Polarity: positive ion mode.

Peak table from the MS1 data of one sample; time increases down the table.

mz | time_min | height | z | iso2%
369.351 | 10.63 | 7.2e3 | - | -
238.943 | 10.63 | 6.6e3 | - | -
176.953 | 10.63 | 5.4e3 | - | -
135.992 | 10.63 | 5.0e3 | - | -
947.405 | 10.63 | 4.7e3 | - | -
279.859 | 10.63 | 4.5e3 | - | -
173.929 | 10.63 | 4.4e3 | - | -
223.987 | 10.63 | 4.3e3 | - | -
327.200 | 10.63 | 3.8e3 | - | -
270.888 | 10.63 | 3.3e3 | - | -
388.255 | 10.63 | 2.8e3 | - | -
211.956 | 10.63 | 2.6e3 | - | -
133.927 | 10.64 | 1.2e4 | - | -
99.513 | 10.64 | 7.7e3 | - | -
277.856 | 10.64 | 6.1e3 | - | -
197.916 | 10.64 | 5.8e3 | - | -
280.887 | 10.64 | 4.3e3 | - | -
201.975 | 10.64 | 4.1e3 | - | -
127.457 | 10.64 | 3.8e3 | - | -
69.994 | 10.64 | 3.5e3 | - | -
101.950 | 10.64 | 3.4e3 | - | -
293.856 | 10.64 | 3.3e3 | - | -
305.904 | 10.64 | 2.6e3 | - | -
111.983 | 10.64 | 1.9e4 | - | -
258.887 | 10.64 | 1.7e4 | - | -
184.002 | 10.64 | 1.2e4 | - | -
126.969 | 10.64 | 1.2e4 | - | -
125.082 | 10.64 | 9.6e3 | - | -
91.505 | 10.64 | 9.2e3 | - | -
163.098 | 10.64 | 7.6e3 | - | -
165.112 | 10.64 | 7.5e3 | - | -
156.986 | 10.64 | 6.6e3 | - | -
231.904 | 10.64 | 6.3e3 | - | -
148.087 | 10.64 | 5.5e3 | - | -
149.081 | 10.64 | 5.4e3 | - | -
243.922 | 10.64 | 5.0e3 | - | -
213.888 | 10.64 | 4.6e3 | - | -
209.939 | 10.64 | 3.1e3 | - | -
227.945 | 10.64 | 2.9e3 | - | -
195.994 | 10.64 | 2.7e3 | - | -
68.994 | 10.65 | 1.3e4 | - | -
186.956 | 10.65 | 7.6e3 | - | -
117.959 | 10.65 | 5.1e3 | - | -
184.985 | 10.65 | 3.5e3 | - | -
100.511 | 10.65 | 3.4e3 | - | -
252.971 | 10.65 | 2.7e3 | - | -
247.167 | 10.66 | 1.4e4 | - | -
98.513 | 10.66 | 9.5e3 | - | -
278.894 | 10.66 | 8.6e3 | - | -
88.509 | 10.66 | 2.9e3 | - | -
166.097 | 10.66 | 2.8e3 | - | -
276.895 | 10.66 | 1.1e4 | - | -
136.462 | 10.66 | 5.3e3 | - | -
217.958 | 10.66 | 2.6e3 | - | -
61.008 | 10.67 | 8.0e3 | - | -
90.008 | 10.67 | 4.9e3 | - | -
275.888 | 10.67 | 1.6e4 | - | -
288.920 | 10.67 | 9.5e3 | - | -
167.549 | 10.67 | 4.5e3 | - | -
129.067 | 10.67 | 3.4e3 | - | -
118.066 | 10.68 | 1.2e4 | - | -
149.956 | 10.68 | 6.8e3 | - | -
189.964 | 10.68 | 3.8e3 | - | -
392.815 | 10.68 | 1.1e4 | - | -
154.004 | 10.69 | 3.9e3 | - | -
176.971 | 10.69 | 6.8e3 | - | -
273.951 | 10.69 | 6.2e3 | - | -
82.014 | 10.69 | 6.0e3 | - | -
244.946 | 10.69 | 4.7e3 | - | -
262.919 | 10.69 | 3.2e3 | - | -
123.040 | 10.70 | 1.4e4 | - | -
239.966 | 10.70 | 1.3e4 | - | -
272.933 | 10.70 | 6.8e3 | - | -
156.041 | 10.70 | 6.2e3 | 2 | -
325.870 | 10.70 | 3.7e3 | - | -
278.027 | 10.70 | 2.8e3 | - | -
191.940 | 10.70 | 5.3e3 | - | -
73.532 | 10.70 | 4.1e3 | - | -
315.880 | 10.70 | 3.0e3 | - | -
360.849 | 10.70 | 2.6e3 | - | -
297.875 | 10.71 | 7.9e3 | - | -
56.966 | 10.71 | 3.6e3 | - | -
290.945 | 10.71 | 2.7e3 | - | -
236.939 | 10.72 | 9.4e3 | - | -
372.868 | 10.72 | 3.4e3 | - | -
215.927 | 10.73 | 4.0e3 | - | -
298.039 | 10.73 | 3.2e3 | - | -
338.902 | 10.74 | 2.8e3 | - | -
171.992 | 10.74 | 1.4e4 | - | -
226.955 | 10.75 | 3.3e3 | - | -
223.987 | 10.75 | 2.8e3 | - | -
148.976 | 10.75 | 6.0e3 | - | -
302.925 | 10.77 | 6.2e3 | - | -
303.882 | 10.77 | 2.6e3 | - | -
102.013 | 10.77 | 3.3e3 | - | -
298.045 | 10.78 | 3.4e3 | - | -
257.979 | 10.78 | 2.8e3 | - | -
363.896 | 10.78 | 2.9e3 | - | -
279.092 | 10.79 | 6.7e3 | - | -
186.957 | 10.79 | 3.2e3 | - | -
